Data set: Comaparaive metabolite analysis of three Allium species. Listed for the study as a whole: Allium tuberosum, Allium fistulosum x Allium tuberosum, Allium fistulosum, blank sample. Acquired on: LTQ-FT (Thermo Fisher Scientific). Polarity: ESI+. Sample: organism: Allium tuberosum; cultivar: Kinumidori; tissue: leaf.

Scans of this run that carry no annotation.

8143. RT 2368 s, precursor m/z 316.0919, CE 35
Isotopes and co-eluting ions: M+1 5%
mass/charge & Relative \\
308.2329 & 23 \\
306.2812 & 50 \\
298.2039 & 33 \\
294.2378 & 13 \\
289.2120 & 22 \\
286.1852 & 46 \\
279.9953 & 11 \\
275.7993 & 28 \\
275.1893 & 40 \\
272.9577 & 27 \\
271.7160 & 35 \\
270.0962 & 15 \\
260.9395 & 100 \\
259.8597 & 12 \\
257.2281 & 22 \\
255.2473 & 35 \\
250.2329 & 16 \\
245.0710 & 15 \\
226.0988 & 14 \\
205.0188 & 28 \\
204.1875 & 20 \\
190.0349 & 16 \\
182.1948 & 22 \\
180.1725 & 35 \\
166.2073 & 19 \\
133.1458 & 21 \\
120.0279 & 14 \\
119.1264 & 31 \\

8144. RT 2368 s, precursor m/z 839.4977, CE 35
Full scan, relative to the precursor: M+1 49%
mass/charge & Relative \\
821.4930 & 17 \\
811.6757 & 5 \\
810.7788 & 11 \\
803.3673 & 3 \\
613.5511 & 100 \\
595.4531 & 18 \\
559.1281 & 5 \\
539.4738 & 4 \\
521.4465 & 4 \\

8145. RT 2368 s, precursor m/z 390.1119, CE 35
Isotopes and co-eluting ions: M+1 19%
mass/charge & Relative \\
381.1680 & 11 \\
375.7918 & 28 \\
374.8221 & 10 \\
372.2375 & 30 \\
371.1736 & 11 \\
366.7437 & 27 \\
362.2278 & 11 \\
353.9997 & 19 \\
351.8296 & 6 \\
349.1518 & 12 \\
343.2424 & 23 \\
341.2469 & 10 \\
335.9335 & 6 \\
335.0909 & 19 \\
333.0027 & 6 \\
323.9489 & 6 \\
322.0072 & 30 \\
313.0048 & 5 \\
310.3839 & 18 \\
308.1688 & 100 \\
298.3528 & 61 \\
290.0952 & 8 \\
286.7266 & 10 \\
258.0699 & 6 \\
251.2398 & 5 \\
204.0369 & 8 \\
165.2052 & 15 \\
164.1660 & 10 \\

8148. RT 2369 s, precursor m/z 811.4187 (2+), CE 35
mass/charge & Relative \\
1222.6077 & 4 \\
1221.4971 & 6 \\
1166.6395 & 4 \\
1165.5658 & 9 \\
1164.5740 & 15 \\
1066.4707 & 3 \\
1065.4760 & 7 \\
994.4897 & 4 \\
801.7416 & 6 \\
794.2261 & 4 \\
793.3991 & 6 \\
788.5587 & 10 \\
787.8692 & 11 \\
737.5684 & 14 \\
736.6053 & 100 \\
727.7300 & 5 \\
723.1672 & 9 \\
722.4562 & 7 \\
681.0295 & 11 \\
680.0464 & 47 \\
666.6772 & 8 \\
665.8771 & 7 \\

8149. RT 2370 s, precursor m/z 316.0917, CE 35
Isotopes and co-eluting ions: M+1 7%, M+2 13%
mass/charge & Relative \\
308.7901 & 14 \\
299.0645 & 6 \\
298.0911 & 41 \\
297.1519 & 25 \\
287.2993 & 11 \\
285.1538 & 8 \\
284.0393 & 14 \\
279.0696 & 37 \\
274.2242 & 11 \\
270.2048 & 7 \\
262.0074 & 6 \\
261.0356 & 100 \\
259.2320 & 8 \\
252.2119 & 7 \\
243.1345 & 12 \\
230.2912 & 6 \\
218.2120 & 7 \\
213.1968 & 7 \\
209.2675 & 8 \\
199.0568 & 8 \\
187.1063 & 7 \\
177.2077 & 7 \\
175.0779 & 7 \\
174.0988 & 6 \\
162.0426 & 8 \\
133.0608 & 9 \\
130.0795 & 7 \\
128.9203 & 6 \\

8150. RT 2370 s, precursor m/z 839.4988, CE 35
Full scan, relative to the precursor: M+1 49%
mass/charge & Relative \\
821.4361 & 17 \\
810.7415 & 9 \\
613.5129 & 100 \\
595.5054 & 17 \\
559.2319 & 4 \\
539.4761 & 4 \\
521.4329 & 5 \\

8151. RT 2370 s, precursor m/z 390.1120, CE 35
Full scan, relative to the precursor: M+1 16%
mass/charge & Relative \\
381.6801 & 11 \\
380.7319 & 23 \\
376.1857 & 24 \\
375.2319 & 34 \\
374.0212 & 8 \\
372.2811 & 71 \\
371.3504 & 46 \\
366.3907 & 12 \\
361.7199 & 16 \\
358.8167 & 8 \\
353.8930 & 12 \\
349.2331 & 26 \\
348.2778 & 17 \\
347.2253 & 11 \\
346.3978 & 11 \\
345.4066 & 28 \\
342.4074 & 24 \\
335.1122 & 18 \\
332.2090 & 14 \\
321.9091 & 38 \\
319.8391 & 8 \\
318.0050 & 8 \\
308.0573 & 77 \\
303.6764 & 11 \\
298.3297 & 100 \\
290.2484 & 9 \\
235.2493 & 11 \\
165.0266 & 11 \\

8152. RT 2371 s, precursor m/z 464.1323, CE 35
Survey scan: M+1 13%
mass/charge & Relative \\
447.4395 & 19 \\
446.1020 & 100 \\
444.9953 & 79 \\
438.9358 & 15 \\
436.3663 & 34 \\
435.1385 & 29 \\
432.2079 & 24 \\
426.8535 & 15 \\
425.1813 & 20 \\
422.9376 & 62 \\
421.6512 & 27 \\
418.8295 & 22 \\
417.4268 & 19 \\
408.3484 & 25 \\
404.3118 & 21 \\
383.0974 & 21 \\
380.4087 & 22 \\
379.4519 & 24 \\
358.4198 & 29 \\
333.8661 & 20 \\
309.2696 & 28 \\
280.1688 & 25 \\
247.2888 & 15 \\
239.2008 & 23 \\
211.0363 & 17 \\
208.9982 & 43 \\
195.1225 & 38 \\
192.0729 & 26 \\

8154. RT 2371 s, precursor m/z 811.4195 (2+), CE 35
mass/charge & Relative \\
1222.5385 & 4 \\
1221.5325 & 5 \\
1166.6311 & 4 \\
1165.5939 & 10 \\
1164.5652 & 16 \\
1066.6394 & 4 \\
1065.4943 & 7 \\
994.4796 & 4 \\
801.7680 & 5 \\
793.6717 & 7 \\
789.0630 & 6 \\
788.1291 & 16 \\
737.5573 & 18 \\
736.6112 & 100 \\
727.9323 & 5 \\
723.6193 & 3 \\
722.5891 & 11 \\
680.9974 & 9 \\
680.0872 & 46 \\
666.1613 & 14 \\
308.2535 & 3 \\

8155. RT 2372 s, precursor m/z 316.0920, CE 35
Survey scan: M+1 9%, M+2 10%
mass/charge & Relative \\
312.9935 & 12 \\
309.2596 & 35 \\
307.6738 & 57 \\
300.1948 & 21 \\
297.9728 & 39 \\
297.1534 & 65 \\
290.6988 & 30 \\
289.2461 & 23 \\
287.7231 & 16 \\
283.2781 & 21 \\
281.1031 & 21 \\
279.2350 & 24 \\
274.9404 & 58 \\
272.9438 & 44 \\
270.3235 & 58 \\
269.2558 & 18 \\
265.8911 & 13 \\
261.0133 & 100 \\
254.2159 & 31 \\
219.1119 & 40 \\
217.1544 & 17 \\
195.1867 & 19 \\
187.0378 & 14 \\
157.1446 & 15 \\
150.8945 & 26 \\
145.0002 & 30 \\
136.0630 & 12 \\
133.0494 & 17 \\

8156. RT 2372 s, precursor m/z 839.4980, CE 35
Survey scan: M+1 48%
mass/charge & Relative \\
821.4768 & 16 \\
811.5674 & 7 \\
810.8494 & 9 \\
613.4583 & 100 \\
595.4427 & 17 \\
559.2838 & 3 \\
539.3920 & 4 \\
521.3895 & 4 \\

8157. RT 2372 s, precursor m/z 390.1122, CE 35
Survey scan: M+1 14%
mass/charge & Relative \\
380.7193 & 23 \\
375.9773 & 8 \\
374.8693 & 40 \\
371.2866 & 29 \\
370.0005 & 5 \\
368.8104 & 4 \\
363.2269 & 9 \\
362.2834 & 12 \\
361.2171 & 6 \\
349.2971 & 7 \\
346.2651 & 18 \\
345.1893 & 9 \\
344.2263 & 6 \\
341.0630 & 6 \\
336.0731 & 5 \\
331.1094 & 9 \\
329.9976 & 10 \\
323.3640 & 14 \\
322.2151 & 8 \\
307.9177 & 75 \\
298.2552 & 100 \\
291.8557 & 5 \\
239.1874 & 6 \\
217.1770 & 4 \\
175.0031 & 8 \\
165.1821 & 24 \\
164.0859 & 12 \\
137.1032 & 9 \\

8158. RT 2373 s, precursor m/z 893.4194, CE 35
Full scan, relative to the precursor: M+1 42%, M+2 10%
mass/charge & Relative \\
633.1910 & 22 \\
615.1626 & 100 \\
614.3367 & 15 \\
597.2320 & 5 \\
555.1644 & 3 \\
517.1439 & 3 \\
449.1993 & 5 \\
355.0435 & 9 \\
335.2636 & 7 \\
333.2683 & 14 \\

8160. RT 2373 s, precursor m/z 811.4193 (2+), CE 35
mass/charge & Relative \\
1222.6265 & 3 \\
1221.6084 & 7 \\
1166.5415 & 3 \\
1165.6008 & 10 \\
1164.5852 & 17 \\
1066.5687 & 4 \\
1065.5957 & 8 \\
994.3897 & 3 \\
801.7072 & 6 \\
793.6779 & 8 \\
789.0226 & 4 \\
788.1507 & 15 \\
737.5038 & 20 \\
736.5839 & 100 \\
727.6622 & 4 \\
723.1772 & 10 \\
722.3911 & 6 \\
680.5253 & 31 \\
679.8190 & 27 \\
666.9031 & 3 \\
666.0713 & 10 \\

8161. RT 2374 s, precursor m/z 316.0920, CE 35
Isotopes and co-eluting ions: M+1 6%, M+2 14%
mass/charge & Relative \\
308.1226 & 54 \\
300.9852 & 25 \\
300.2238 & 25 \\
294.1268 & 42 \\
291.1393 & 22 \\
289.2025 & 23 \\
288.1933 & 9 \\
283.1708 & 21 \\
274.9855 & 19 \\
274.0423 & 22 \\
273.1659 & 100 \\
269.8802 & 31 \\
265.2147 & 21 \\
262.2417 & 21 \\
260.9937 & 89 \\
259.1781 & 13 \\
240.1181 & 34 \\
229.2306 & 10 \\
222.2333 & 18 \\
213.2549 & 12 \\
203.0502 & 17 \\
176.1389 & 22 \\
169.9177 & 9 \\
151.1424 & 31 \\
143.1589 & 21 \\
135.0898 & 18 \\
132.8579 & 12 \\
119.0835 & 13 \\

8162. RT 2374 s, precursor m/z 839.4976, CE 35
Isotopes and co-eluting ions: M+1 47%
mass/charge & Relative \\
821.4241 & 15 \\
811.5488 & 7 \\
810.8226 & 7 \\
613.4590 & 100 \\
595.4457 & 19 \\
559.0783 & 5 \\
539.4543 & 4 \\
521.5258 & 4 \\

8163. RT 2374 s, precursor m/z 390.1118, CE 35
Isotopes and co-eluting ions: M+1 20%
mass/charge & Relative \\
380.7054 & 19 \\
376.1683 & 60 \\
375.2003 & 34 \\
373.9767 & 17 \\
372.2908 & 67 \\
371.2723 & 62 \\
364.8752 & 12 \\
359.3534 & 14 \\
353.1214 & 10 \\
349.1483 & 14 \\
345.9117 & 16 \\
345.0186 & 9 \\
343.0499 & 10 \\
342.1847 & 14 \\
336.9214 & 8 \\
322.0322 & 18 \\
320.7386 & 13 \\
319.8115 & 10 \\
310.2773 & 9 \\
308.7926 & 9 \\
308.0097 & 100 \\
305.3285 & 9 \\
298.3401 & 18 \\
287.3162 & 11 \\
255.3045 & 13 \\
165.1585 & 15 \\
164.1762 & 9 \\
138.1339 & 8 \\

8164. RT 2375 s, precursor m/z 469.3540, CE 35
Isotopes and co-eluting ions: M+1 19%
mass/charge & Relative \\
460.4314 & 10 \\
453.9840 & 76 \\
453.1728 & 100 \\
451.2730 & 66 \\
448.8439 & 12 \\
446.1182 & 67 \\
439.4302 & 16 \\
438.1117 & 9 \\
427.9123 & 76 \\
426.0401 & 17 \\
425.0398 & 68 \\
424.0621 & 20 \\
414.3099 & 7 \\
408.1149 & 8 \\
394.7847 & 10 \\
382.7249 & 8 \\
375.2721 & 7 \\
368.4142 & 14 \\
363.1613 & 16 \\
357.2678 & 12 \\
355.1212 & 30 \\
353.2878 & 16 \\
345.4146 & 13 \\
336.3017 & 8 \\
297.9980 & 7 \\
260.0036 & 7 \\
216.0245 & 7 \\
196.2175 & 7 \\

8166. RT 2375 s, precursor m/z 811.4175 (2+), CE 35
mass/charge & Relative \\
1222.6123 & 6 \\
1221.6082 & 11 \\
1166.6425 & 4 \\
1165.5566 & 16 \\
1164.5398 & 25 \\
1066.4855 & 7 \\
1065.5038 & 10 \\
994.5078 & 6 \\
801.6973 & 10 \\
793.9908 & 6 \\
793.2389 & 11 \\
788.6547 & 16 \\
787.9399 & 20 \\
737.1926 & 100 \\
736.3937 & 98 \\
727.7800 & 7 \\
723.5645 & 3 \\
722.6353 & 22 \\
681.0469 & 16 \\
680.0821 & 75 \\
667.0020 & 3 \\
666.1265 & 19 \\
538.2690 & 3 \\
308.2227 & 4 \\

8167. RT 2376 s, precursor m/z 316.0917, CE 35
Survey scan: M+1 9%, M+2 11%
mass/charge & Relative \\
310.9191 & 18 \\
309.1411 & 36 \\
307.0091 & 17 \\
300.1203 & 16 \\
295.3149 & 35 \\
288.0731 & 74 \\
283.2864 & 9 \\
279.1060 & 20 \\
275.2827 & 11 \\
274.0630 & 40 \\
273.1439 & 83 \\
263.0520 & 17 \\
261.0334 & 100 \\
259.3149 & 43 \\
256.0741 & 17 \\
255.2929 & 13 \\
248.8766 & 13 \\
236.0652 & 34 \\
231.2351 & 14 \\
214.0547 & 11 \\
204.2008 & 17 \\
203.0808 & 9 \\
198.9941 & 18 \\
189.1642 & 14 \\
174.1638 & 14 \\
146.1398 & 17 \\
138.0765 & 18 \\
133.0883 & 13 \\

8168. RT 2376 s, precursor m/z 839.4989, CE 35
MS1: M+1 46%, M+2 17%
mass/charge & Relative \\
821.4255 & 16 \\
811.5755 & 7 \\
810.7799 & 8 \\
613.5388 & 100 \\
595.3962 & 17 \\
559.1902 & 5 \\
539.4582 & 3 \\
521.5440 & 6 \\

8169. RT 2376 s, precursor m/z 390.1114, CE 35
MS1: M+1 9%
mass/charge & Relative \\
388.0224 & 11 \\
382.0945 & 15 \\
375.9448 & 8 \\
373.1911 & 11 \\
372.4245 & 43 \\
366.8940 & 11 \\
363.2681 & 24 \\
362.2195 & 10 \\
354.4000 & 14 \\
353.1913 & 16 \\
350.0565 & 8 \\
349.0704 & 29 \\
348.2378 & 10 \\
345.0211 & 31 \\
343.1808 & 9 \\
337.4012 & 8 \\
332.8882 & 16 \\
321.9103 & 46 \\
316.9798 & 16 \\
308.0249 & 100 \\
306.1241 & 8 \\
283.2985 & 8 \\
275.0815 & 12 \\
261.9637 & 10 \\
166.1964 & 9 \\
165.0897 & 45 \\
164.0962 & 28 \\
135.1104 & 8 \\

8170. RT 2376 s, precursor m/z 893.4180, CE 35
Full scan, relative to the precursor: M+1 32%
mass/charge & Relative \\
633.1364 & 22 \\
632.3760 & 5 \\
615.1732 & 100 \\
614.3563 & 19 \\
597.1631 & 5 \\
555.0938 & 3 \\
517.2114 & 3 \\
449.1189 & 7 \\
354.9953 & 12 \\
335.2884 & 7 \\
333.2620 & 14 \\

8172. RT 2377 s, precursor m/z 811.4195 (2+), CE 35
mass/charge & Relative \\
1222.6035 & 5 \\
1221.5623 & 7 \\
1166.5784 & 4 \\
1165.5175 & 11 \\
1164.5227 & 19 \\
1066.5100 & 5 \\
1065.5394 & 7 \\
995.4796 & 3 \\
994.4340 & 4 \\
801.9706 & 6 \\
794.1647 & 5 \\
793.2872 & 9 \\
789.0671 & 5 \\
788.1269 & 19 \\
737.5062 & 18 \\
736.5942 & 100 \\
727.7132 & 4 \\
723.1358 & 10 \\
722.3816 & 7 \\
680.5245 & 30 \\
679.7966 & 24 \\
666.0745 & 13 \\

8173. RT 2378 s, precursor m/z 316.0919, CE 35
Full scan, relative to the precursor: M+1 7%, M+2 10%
mass/charge & Relative \\
307.1843 & 18 \\
300.2927 & 18 \\
298.1487 & 50 \\
297.2021 & 51 \\
295.0737 & 9 \\
291.0042 & 11 \\
289.2107 & 13 \\
286.3529 & 40 \\
283.3332 & 8 \\
278.9594 & 18 \\
274.1471 & 7 \\
273.1725 & 58 \\
260.9895 & 100 \\
259.1041 & 41 \\
257.1671 & 19 \\
255.3206 & 13 \\
250.2913 & 15 \\
245.1608 & 19 \\
229.1053 & 19 \\
225.2588 & 15 \\
217.1723 & 8 \\
204.2327 & 9 \\
203.0920 & 7 \\
178.2247 & 12 \\
158.0744 & 6 \\
150.9271 & 8 \\
123.1593 & 11 \\
118.0280 & 10 \\

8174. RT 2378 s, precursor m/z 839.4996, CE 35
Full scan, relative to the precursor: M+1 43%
mass/charge & Relative \\
821.4789 & 13 \\
811.1295 & 8 \\
803.4100 & 4 \\
613.4372 & 100 \\
595.5189 & 16 \\
559.2705 & 5 \\
539.4259 & 4 \\
521.5288 & 5 \\

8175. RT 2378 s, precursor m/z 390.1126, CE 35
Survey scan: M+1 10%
mass/charge & Relative \\
382.2716 & 14 \\
381.2454 & 13 \\
375.0893 & 38 \\
373.9351 & 16 \\
373.0287 & 8 \\
372.2205 & 50 \\
371.4098 & 44 \\
368.8149 & 11 \\
366.9195 & 19 \\
364.2188 & 8 \\
362.1343 & 8 \\
361.1646 & 10 \\
358.8202 & 7 \\
357.3845 & 13 \\
349.0631 & 28 \\
343.7539 & 31 \\
337.9875 & 8 \\
329.3207 & 9 \\
321.9006 & 33 \\
320.1404 & 13 \\
307.9571 & 100 \\
298.3580 & 15 \\
291.2646 & 9 \\
284.7491 & 18 \\
222.2773 & 9 \\
192.1296 & 9 \\
165.0173 & 29 \\
164.0644 & 26 \\

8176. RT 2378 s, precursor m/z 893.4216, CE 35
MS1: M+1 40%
mass/charge & Relative \\
633.2868 & 16 \\
632.6210 & 7 \\
615.0244 & 100 \\
597.2209 & 4 \\
449.0923 & 6 \\
355.0645 & 8 \\
335.3528 & 7 \\
333.2886 & 12 \\

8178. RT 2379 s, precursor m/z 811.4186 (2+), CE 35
mass/charge & Relative \\
1222.5460 & 5 \\
1221.6110 & 6 \\
1166.5168 & 4 \\
1165.5325 & 8 \\
1164.5085 & 12 \\
1066.5930 & 3 \\
1065.5388 & 8 \\
994.5435 & 4 \\
801.7081 & 5 \\
794.0749 & 5 \\
793.2495 & 8 \\
788.5699 & 11 \\
787.8532 & 10 \\
737.5369 & 19 \\
736.5710 & 100 \\
722.7006 & 14 \\
680.8859 & 5 \\
680.0992 & 48 \\
666.5231 & 9 \\
665.8672 & 9 \\

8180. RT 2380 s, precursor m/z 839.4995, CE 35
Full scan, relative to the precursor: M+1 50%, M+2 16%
mass/charge & Relative \\
821.4310 & 16 \\
811.6317 & 7 \\
810.7076 & 8 \\
613.5023 & 100 \\
595.4987 & 18 \\
559.1165 & 4 \\
539.4227 & 3 \\
521.5341 & 4 \\
